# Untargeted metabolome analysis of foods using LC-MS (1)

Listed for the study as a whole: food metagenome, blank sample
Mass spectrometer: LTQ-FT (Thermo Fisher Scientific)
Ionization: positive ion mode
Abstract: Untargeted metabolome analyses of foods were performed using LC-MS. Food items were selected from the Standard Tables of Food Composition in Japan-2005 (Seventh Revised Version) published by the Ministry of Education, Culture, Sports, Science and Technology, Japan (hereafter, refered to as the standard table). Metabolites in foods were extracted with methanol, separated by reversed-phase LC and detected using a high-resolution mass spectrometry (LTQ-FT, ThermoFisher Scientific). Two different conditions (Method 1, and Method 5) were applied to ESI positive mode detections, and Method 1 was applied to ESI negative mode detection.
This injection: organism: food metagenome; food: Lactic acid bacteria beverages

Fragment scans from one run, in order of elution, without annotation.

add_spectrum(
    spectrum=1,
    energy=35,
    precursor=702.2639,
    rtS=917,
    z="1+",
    Mz=np.array([504.494, 535.361, 611.463, 666.932]),
    intensity=np.array([61, 100, 18, 29])
)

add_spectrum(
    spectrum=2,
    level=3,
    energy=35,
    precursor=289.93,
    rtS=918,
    Mz=np.array([111.153, 128.037, 174.941, 208.077, 211.938, 253.906, 272.076]),
    intensity=np.array([31, 83, 74, 100, 34, 32, 100])
)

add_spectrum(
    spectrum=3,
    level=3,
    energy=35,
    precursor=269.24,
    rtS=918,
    Mz=np.array([212.159, 213.112]),
    intensity=np.array([14, 100])
)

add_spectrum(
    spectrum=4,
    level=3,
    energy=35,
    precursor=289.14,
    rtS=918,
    Mz=np.array([97.013, 108.756, 117.062, 126.846, 145.059, 161.160, 165.022, 169.829, 171.160, 177.241, 181.199, 191.035, 199.107, 201.160, 210.985, 211.620, 215.128, 217.238, 228.925, 230.198, 231.119, 241.009, 242.960, 247.400, 251.200, 252.934, 261.123, 271.090]),
    intensity=np.array([6, 4, 4, 7, 13, 9, 4, 5, 3, 8, 4, 4, 13, 6, 5, 7, 10, 9, 9, 8, 10, 23, 30, 5, 5, 30, 34, 100])
)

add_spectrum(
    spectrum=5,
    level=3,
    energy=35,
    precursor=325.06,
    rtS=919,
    Mz=np.array([143.162, 144.818, 162.738, 233.005, 259.116, 265.298, 269.792, 270.962, 279.141, 281.267, 289.247, 295.278, 297.267, 307.418]),
    intensity=np.array([18, 37, 11, 13, 45, 64, 21, 41, 30, 20, 57, 19, 100, 64])
)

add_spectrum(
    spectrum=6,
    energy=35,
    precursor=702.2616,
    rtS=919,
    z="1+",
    Mz=np.array([288.947, 360.077, 486.004, 506.914, 684.884]),
    intensity=np.array([43, 100, 99, 58, 41])
)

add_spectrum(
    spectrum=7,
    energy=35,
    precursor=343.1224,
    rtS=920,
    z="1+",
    Mz=np.array([162.829, 180.857, 204.962, 248.932, 253.140, 263.189, 269.277, 271.196, 280.830, 283.157, 289.124, 301.228, 306.241, 307.076, 307.899, 315.361, 324.257, 325.105, 325.981, 337.011]),
    intensity=np.array([8, 5, 3, 1, 3, 2, 3, 2, 1, 4, 4, 1, 2, 5, 2, 5, 14, 100, 3, 2])
)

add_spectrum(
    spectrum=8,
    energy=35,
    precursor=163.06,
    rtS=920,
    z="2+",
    Mz=np.array([84.911, 90.896, 96.912, 98.995, 102.792, 114.830, 116.930, 126.299, 126.926, 134.896, 144.398, 144.998]),
    intensity=np.array([5, 2, 7, 2, 9, 7, 86, 2, 13, 34, 8, 100])
)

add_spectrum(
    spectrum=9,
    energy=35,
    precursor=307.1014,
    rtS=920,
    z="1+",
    Mz=np.array([96.954, 126.969, 144.915, 162.826, 180.910, 187.011, 193.086, 199.031, 205.109, 207.050, 211.100, 219.122, 224.992, 229.040, 231.141, 233.099, 234.962, 240.999, 243.035, 247.109, 253.045, 259.104, 261.139, 265.109, 270.983, 277.237, 279.093, 289.017]),
    intensity=np.array([2, 5, 8, 9, 3, 2, 1, 5, 2, 2, 3, 2, 5, 11, 2, 2, 2, 6, 9, 7, 5, 5, 11, 2, 27, 6, 7, 100])
)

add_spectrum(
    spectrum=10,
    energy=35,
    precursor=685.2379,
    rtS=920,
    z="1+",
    Mz=np.array([271.135, 325.037, 343.028, 357.421, 358.421, 429.795, 438.371, 443.393, 468.340, 469.425, 482.971, 486.795, 487.773, 513.703, 523.157, 576.741, 649.286, 666.411, 667.298]),
    intensity=np.array([5, 32, 100, 4, 8, 8, 23, 7, 64, 13, 5, 32, 6, 32, 7, 15, 12, 69, 74])
)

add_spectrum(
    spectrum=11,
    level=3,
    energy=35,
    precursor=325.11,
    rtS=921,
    Mz=np.array([76.740, 230.989, 251.268, 265.446]),
    intensity=np.array([42, 45, 67, 100])
)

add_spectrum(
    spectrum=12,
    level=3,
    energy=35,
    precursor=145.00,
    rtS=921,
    Mz=np.array([56.969, 68.901, 70.963, 72.863, 84.847, 97.095, 98.778, 100.975, 108.953, 114.834, 116.504, 117.138, 126.947]),
    intensity=np.array([2, 4, 7, 1, 32, 1, 13, 4, 3, 15, 4, 2, 100])
)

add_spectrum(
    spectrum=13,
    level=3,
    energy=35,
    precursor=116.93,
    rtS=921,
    Mz=np.array([56.981, 68.971, 70.909, 80.824, 88.743, 98.988]),
    intensity=np.array([4, 42, 16, 2, 3, 100])
)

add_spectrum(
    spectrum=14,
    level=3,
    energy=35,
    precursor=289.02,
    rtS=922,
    Mz=np.array([98.952, 110.760, 126.700, 140.835, 144.981, 146.685, 160.822, 162.908, 168.812, 182.891, 187.052, 189.115, 210.878, 214.858, 217.058, 222.729, 224.738, 228.979, 231.186, 235.116, 242.949, 245.085, 247.219, 252.739, 253.435, 259.294, 261.198, 271.113]),
    intensity=np.array([5, 7, 5, 10, 10, 5, 11, 11, 7, 7, 14, 10, 9, 17, 8, 13, 6, 15, 5, 8, 30, 9, 21, 10, 5, 9, 40, 100])
)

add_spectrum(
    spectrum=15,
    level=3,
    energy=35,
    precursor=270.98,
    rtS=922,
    Mz=np.array([126.164, 126.771, 145.141, 157.123, 172.933, 174.972, 195.182, 197.122, 198.925, 207.294, 211.080, 215.199, 224.935, 235.053, 241.350, 243.172, 252.855]),
    intensity=np.array([33, 29, 21, 19, 97, 14, 30, 25, 21, 12, 23, 22, 54, 28, 100, 39, 51])
)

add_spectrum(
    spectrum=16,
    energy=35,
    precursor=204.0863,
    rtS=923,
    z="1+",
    Mz=np.array([59.915, 95.950, 97.000, 107.993, 108.897, 109.867, 113.982, 121.861, 125.953, 126.980, 137.984, 143.930, 145.015, 149.973, 156.035, 162.075, 162.994, 167.982, 174.063, 185.996, 187.040]),
    intensity=np.array([2, 10, 2, 1, 1, 1, 54, 1, 40, 7, 22, 51, 14, 9, 24, 7, 2, 100, 2, 51, 10])
)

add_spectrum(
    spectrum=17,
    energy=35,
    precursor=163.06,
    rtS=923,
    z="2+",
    Mz=np.array([84.852, 96.927, 98.914, 102.905, 114.887, 116.967, 126.894, 134.834, 144.902]),
    intensity=np.array([2, 7, 2, 6, 6, 74, 10, 33, 100])
)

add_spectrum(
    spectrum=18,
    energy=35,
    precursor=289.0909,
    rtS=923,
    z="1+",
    Mz=np.array([108.869, 116.949, 126.997, 145.016, 162.927, 169.109, 170.986, 173.115, 192.983, 198.813, 200.091, 207.114, 208.052, 211.187, 213.151, 215.109, 223.009, 225.132, 229.111, 235.016, 240.966, 243.067, 252.978, 259.157, 261.147, 265.046, 271.068, 279.961]),
    intensity=np.array([4, 4, 20, 16, 10, 3, 4, 2, 2, 10, 5, 4, 18, 6, 3, 6, 3, 3, 5, 4, 7, 10, 32, 10, 12, 2, 100, 50])
)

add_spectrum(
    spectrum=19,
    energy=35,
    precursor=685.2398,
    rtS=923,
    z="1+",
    Mz=np.array([325.067, 341.207, 343.029, 359.083, 389.115, 408.472, 467.250, 468.409, 486.844, 487.757, 504.450, 505.281, 523.378, 525.259, 567.050, 580.680, 597.877, 604.179, 619.129, 639.138, 648.868, 666.332, 667.129, 668.288]),
    intensity=np.array([34, 4, 100, 9, 12, 8, 12, 44, 72, 8, 15, 8, 13, 5, 9, 9, 4, 30, 8, 5, 25, 26, 56, 4])
)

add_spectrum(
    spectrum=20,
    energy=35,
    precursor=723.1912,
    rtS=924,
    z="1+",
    Mz=np.array([352.110, 381.254, 596.737]),
    intensity=np.array([11, 100, 6])
)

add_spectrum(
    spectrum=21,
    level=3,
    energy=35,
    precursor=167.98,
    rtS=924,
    Mz=np.array([93.956, 95.941, 108.124, 108.914, 109.994, 121.929, 123.912, 125.108, 126.025, 127.020, 137.978, 140.024, 149.978]),
    intensity=np.array([2, 3, 7, 3, 56, 3, 5, 1, 100, 3, 23, 8, 33])
)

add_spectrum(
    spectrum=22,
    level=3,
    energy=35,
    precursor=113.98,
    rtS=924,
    Mz=np.array([95.971]),
    intensity=np.array([100])
)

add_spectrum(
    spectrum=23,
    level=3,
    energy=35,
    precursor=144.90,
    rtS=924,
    Mz=np.array([54.747, 68.928, 70.803, 84.811, 86.962, 99.038, 103.188, 108.898, 114.944, 116.333, 117.033, 126.974]),
    intensity=np.array([2, 3, 11, 50, 7, 25, 5, 4, 24, 12, 9, 100])
)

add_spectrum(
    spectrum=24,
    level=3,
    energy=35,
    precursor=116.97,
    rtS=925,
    Mz=np.array([56.639, 68.868, 70.835, 72.797, 98.987]),
    intensity=np.array([1, 22, 26, 2, 100])
)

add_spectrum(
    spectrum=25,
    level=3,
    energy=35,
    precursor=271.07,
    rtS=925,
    Mz=np.array([96.925, 124.785, 126.900, 133.025, 135.318, 136.818, 145.053, 155.135, 165.219, 173.098, 177.175, 181.053, 182.914, 186.845, 189.191, 193.017, 194.899, 199.298, 205.107, 211.100, 215.124, 222.749, 225.044, 229.048, 235.346, 241.088, 243.083, 253.081]),
    intensity=np.array([4, 7, 21, 3, 3, 7, 5, 8, 5, 8, 5, 5, 14, 11, 4, 24, 12, 3, 8, 62, 10, 10, 18, 5, 7, 20, 31, 100])
)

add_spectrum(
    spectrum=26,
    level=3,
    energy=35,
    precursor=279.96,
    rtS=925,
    Mz=np.array([144.985, 163.003, 190.184, 198.991, 216.802, 257.487, 271.085]),
    intensity=np.array([11, 7, 7, 30, 2, 3, 100])
)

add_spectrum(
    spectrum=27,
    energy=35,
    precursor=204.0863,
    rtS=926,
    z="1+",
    Mz=np.array([60.026, 83.915, 84.941, 95.992, 96.967, 98.001, 108.916, 110.074, 113.919, 125.888, 126.910, 137.966, 143.925, 144.922, 150.045, 155.977, 162.045, 162.919, 167.969, 174.072, 186.070, 187.039]),
    intensity=np.array([1, 8, 3, 17, 3, 2, 2, 1, 56, 47, 10, 25, 65, 20, 5, 22, 4, 2, 100, 2, 56, 10])
)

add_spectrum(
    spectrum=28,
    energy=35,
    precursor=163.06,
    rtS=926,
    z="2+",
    Mz=np.array([84.933, 96.881, 98.852, 102.854, 114.868, 116.879, 126.882, 134.900, 144.845]),
    intensity=np.array([3, 6, 1, 6, 7, 89, 11, 36, 100])
)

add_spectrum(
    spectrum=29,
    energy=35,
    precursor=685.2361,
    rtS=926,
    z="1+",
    Mz=np.array([324.050, 341.114, 342.849, 358.929, 437.336, 467.774, 486.921, 487.885, 490.697, 523.107, 562.555, 647.417, 648.705, 666.247, 667.134]),
    intensity=np.array([10, 18, 100, 8, 16, 25, 93, 15, 17, 59, 33, 13, 33, 84, 60])
)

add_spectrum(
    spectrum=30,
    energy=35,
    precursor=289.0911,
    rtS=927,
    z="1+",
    Mz=np.array([98.976, 117.010, 127.043, 144.957, 162.898, 170.906, 173.055, 183.064, 193.006, 199.071, 200.205, 207.999, 211.055, 215.021, 222.912, 225.083, 229.053, 235.156, 241.019, 243.029, 246.992, 253.141, 256.073, 259.119, 261.164, 271.044, 271.780, 280.087]),
    intensity=np.array([5, 2, 19, 16, 14, 5, 3, 3, 3, 25, 6, 21, 12, 9, 7, 9, 10, 5, 14, 13, 3, 35, 3, 4, 14, 100, 2, 61])
)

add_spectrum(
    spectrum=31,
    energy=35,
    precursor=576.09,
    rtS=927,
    Mz=np.array([261.099, 276.100, 294.105, 324.108, 329.233, 339.727, 348.324, 395.428, 396.059, 405.405, 410.193, 414.123, 423.382, 438.157, 444.295, 456.093, 467.851, 486.075, 516.278, 522.112, 528.132, 532.448, 546.040, 556.845, 558.203]),
    intensity=np.array([3, 4, 6, 13, 16, 4, 6, 13, 100, 18, 4, 59, 2, 8, 7, 90, 6, 96, 2, 4, 4, 2, 6, 12, 66])
)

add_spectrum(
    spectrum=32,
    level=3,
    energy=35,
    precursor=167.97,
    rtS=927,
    Mz=np.array([64.805, 68.184, 97.964, 98.788, 108.761, 109.951, 121.961, 125.906, 126.909, 138.025, 140.097, 150.005]),
    intensity=np.array([2, 1, 3, 2, 1, 96, 14, 100, 19, 55, 16, 80])
)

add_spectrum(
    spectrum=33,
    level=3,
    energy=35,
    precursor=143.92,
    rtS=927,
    Mz=np.array([82.665, 102.181, 125.980]),
    intensity=np.array([1, 2, 100])
)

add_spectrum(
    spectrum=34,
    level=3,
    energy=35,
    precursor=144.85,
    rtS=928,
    Mz=np.array([56.983, 70.865, 72.390, 84.985, 86.833, 98.735, 102.871, 108.944, 115.076, 126.996]),
    intensity=np.array([2, 7, 3, 27, 4, 16, 7, 2, 4, 100])
)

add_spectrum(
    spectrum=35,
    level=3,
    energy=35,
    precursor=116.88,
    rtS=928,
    Mz=np.array([64.039, 68.973, 70.709, 73.059, 80.566, 98.898]),
    intensity=np.array([2, 24, 28, 3, 2, 100])
)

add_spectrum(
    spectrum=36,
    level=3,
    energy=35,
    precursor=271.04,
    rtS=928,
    Mz=np.array([119.150, 126.986, 133.048, 136.821, 138.832, 144.874, 154.865, 163.068, 165.025, 173.050, 177.081, 181.036, 183.239, 189.011, 193.150, 203.058, 210.929, 223.147, 225.015, 227.052, 227.817, 229.094, 235.319, 239.913, 241.101, 242.171, 243.092, 253.112]),
    intensity=np.array([4, 23, 8, 11, 6, 10, 4, 7, 8, 10, 5, 17, 9, 8, 19, 6, 14, 6, 14, 6, 9, 16, 5, 6, 19, 16, 51, 100])
)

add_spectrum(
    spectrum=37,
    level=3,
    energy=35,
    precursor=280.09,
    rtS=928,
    Mz=np.array([127.058, 162.979, 187.217, 189.942, 198.890, 216.898, 250.172, 271.027, 271.659, 277.126]),
    intensity=np.array([1, 6, 2, 5, 40, 1, 8, 100, 2, 2])
)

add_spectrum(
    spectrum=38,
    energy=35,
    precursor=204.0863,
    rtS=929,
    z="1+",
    Mz=np.array([84.879, 95.869, 96.998, 108.082, 108.883, 109.968, 113.983, 122.144, 125.918, 126.980, 137.919, 143.927, 144.999, 149.973, 156.026, 162.069, 162.949, 167.990, 173.932, 185.982, 187.037]),
    intensity=np.array([4, 16, 3, 2, 2, 2, 57, 1, 43, 12, 27, 59, 17, 7, 18, 8, 2, 100, 1, 56, 7])
)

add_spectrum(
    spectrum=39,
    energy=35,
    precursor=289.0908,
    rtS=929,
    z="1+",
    Mz=np.array([126.943, 145.008, 157.001, 169.011, 173.024, 181.074, 183.055, 187.051, 194.822, 198.912, 200.083, 207.109, 208.104, 211.036, 214.972, 223.131, 225.024, 229.119, 233.159, 234.872, 241.063, 243.130, 247.099, 253.105, 259.062, 261.091, 271.019, 280.041]),
    intensity=np.array([10, 8, 2, 4, 4, 3, 3, 3, 3, 9, 4, 4, 12, 7, 3, 5, 3, 9, 2, 6, 3, 12, 5, 21, 4, 5, 100, 41])
)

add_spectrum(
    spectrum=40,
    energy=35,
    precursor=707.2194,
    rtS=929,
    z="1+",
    Mz=np.array([356.770, 365.219, 526.960, 535.374, 545.516]),
    intensity=np.array([36, 71, 18, 100, 24])
)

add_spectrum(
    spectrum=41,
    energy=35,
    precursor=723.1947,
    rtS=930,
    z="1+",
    Mz=np.array([450.881, 461.477, 508.283, 528.942, 543.176, 561.062, 575.247, 583.685, 604.630, 668.081, 687.684, 696.452]),
    intensity=np.array([21, 49, 88, 37, 39, 31, 24, 35, 61, 29, 26, 100])
)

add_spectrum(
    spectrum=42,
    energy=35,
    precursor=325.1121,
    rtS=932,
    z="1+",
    Mz=np.array([96.943, 108.981, 126.920, 135.049, 144.946, 162.962, 193.019, 198.906, 211.077, 212.113, 216.989, 222.932, 224.884, 229.061, 235.101, 240.876, 246.947, 253.036, 258.981, 265.063, 268.212, 269.260, 271.053, 278.832, 289.036, 294.980, 306.982]),
    intensity=np.array([2, 2, 7, 4, 13, 28, 2, 2, 1, 2, 4, 3, 1, 8, 2, 10, 9, 11, 17, 1, 20, 10, 33, 2, 100, 3, 40])
)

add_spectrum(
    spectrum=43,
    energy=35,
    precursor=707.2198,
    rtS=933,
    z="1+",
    Mz=np.array([365.203, 534.804, 535.651, 545.138, 617.398, 625.468]),
    intensity=np.array([100, 2, 10, 2, 4, 3])
)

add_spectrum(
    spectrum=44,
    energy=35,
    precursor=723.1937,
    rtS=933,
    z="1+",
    Mz=np.array([507.612, 524.460, 542.625, 551.250, 552.519, 572.445, 623.405]),
    intensity=np.array([7, 56, 10, 20, 54, 11, 100])
)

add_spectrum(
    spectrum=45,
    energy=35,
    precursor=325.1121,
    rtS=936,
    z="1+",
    Mz=np.array([108.951, 126.887, 134.985, 144.848, 162.899, 195.152, 199.080, 216.918, 222.963, 229.058, 240.272, 241.012, 247.077, 252.995, 258.083, 258.881, 268.162, 269.146, 271.076, 277.067, 288.297, 289.055, 295.030, 306.968]),
    intensity=np.array([2, 7, 4, 10, 19, 1, 3, 5, 2, 7, 1, 8, 5, 10, 3, 20, 24, 8, 34, 2, 16, 100, 2, 34])
)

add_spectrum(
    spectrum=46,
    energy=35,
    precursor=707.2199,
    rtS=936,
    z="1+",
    Mz=np.array([365.138, 509.994, 525.199, 535.498, 536.279, 543.423, 545.459, 688.310]),
    intensity=np.array([100, 2, 2, 4, 2, 1, 2, 1])
)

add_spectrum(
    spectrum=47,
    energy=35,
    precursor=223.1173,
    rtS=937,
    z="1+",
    Mz=np.array([80.879, 97.020, 99.013, 116.973, 134.980, 136.961, 140.956, 144.899, 149.057, 153.140, 156.932, 159.002, 163.001, 165.083, 166.981, 168.997, 177.014, 179.101, 181.053, 187.009, 193.052, 195.118, 204.943]),
    intensity=np.array([2, 4, 2, 1, 2, 2, 1, 2, 3, 1, 5, 4, 14, 2, 1, 9, 36, 3, 4, 21, 5, 16, 100])
)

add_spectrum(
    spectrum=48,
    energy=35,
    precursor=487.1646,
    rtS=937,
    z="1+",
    Mz=np.array([144.900, 203.191, 255.059, 259.114, 271.130, 277.116, 288.988, 307.210, 314.911, 324.978, 345.277, 362.350, 376.116, 378.958, 389.295, 391.214, 397.279, 398.173, 398.869, 405.751, 409.085, 421.066, 433.229, 451.136, 459.482, 468.674, 469.280, 470.014]),
    intensity=np.array([4, 3, 4, 3, 8, 3, 12, 11, 1, 100, 2, 5, 3, 8, 3, 2, 11, 3, 4, 2, 8, 1, 2, 43, 3, 6, 15, 3])
)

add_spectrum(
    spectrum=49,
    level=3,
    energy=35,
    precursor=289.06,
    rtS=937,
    Mz=np.array([108.995, 126.929, 140.956, 144.951, 164.922, 169.263, 173.149, 183.284, 189.039, 193.078, 194.870, 197.158, 199.102, 203.164, 204.916, 207.140, 211.049, 217.123, 223.176, 225.319, 226.854, 229.003, 241.230, 242.884, 247.289, 253.138, 261.151, 271.062]),
    intensity=np.array([3, 6, 3, 6, 4, 1, 4, 8, 2, 5, 5, 2, 1, 14, 2, 1, 12, 4, 4, 2, 14, 31, 9, 25, 4, 41, 9, 100])
)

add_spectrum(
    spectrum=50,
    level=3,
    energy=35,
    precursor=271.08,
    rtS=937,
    Mz=np.array([108.964, 114.675, 122.957, 126.954, 133.205, 140.924, 155.207, 164.461, 175.318, 181.025, 185.246, 190.933, 193.061, 197.123, 203.170, 205.084, 206.885, 210.957, 217.098, 223.218, 225.006, 227.318, 235.000, 241.247, 253.111]),
    intensity=np.array([13, 17, 7, 20, 14, 4, 13, 8, 9, 16, 10, 7, 9, 6, 5, 11, 5, 62, 10, 2, 11, 9, 27, 68, 100])
)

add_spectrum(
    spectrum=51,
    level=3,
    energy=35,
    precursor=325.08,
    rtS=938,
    Mz=np.array([96.849, 126.904, 144.998, 158.527, 162.777, 223.046, 246.540, 258.886, 270.948, 288.957, 306.240]),
    intensity=np.array([24, 22, 100, 11, 61, 12, 11, 30, 36, 96, 24])
)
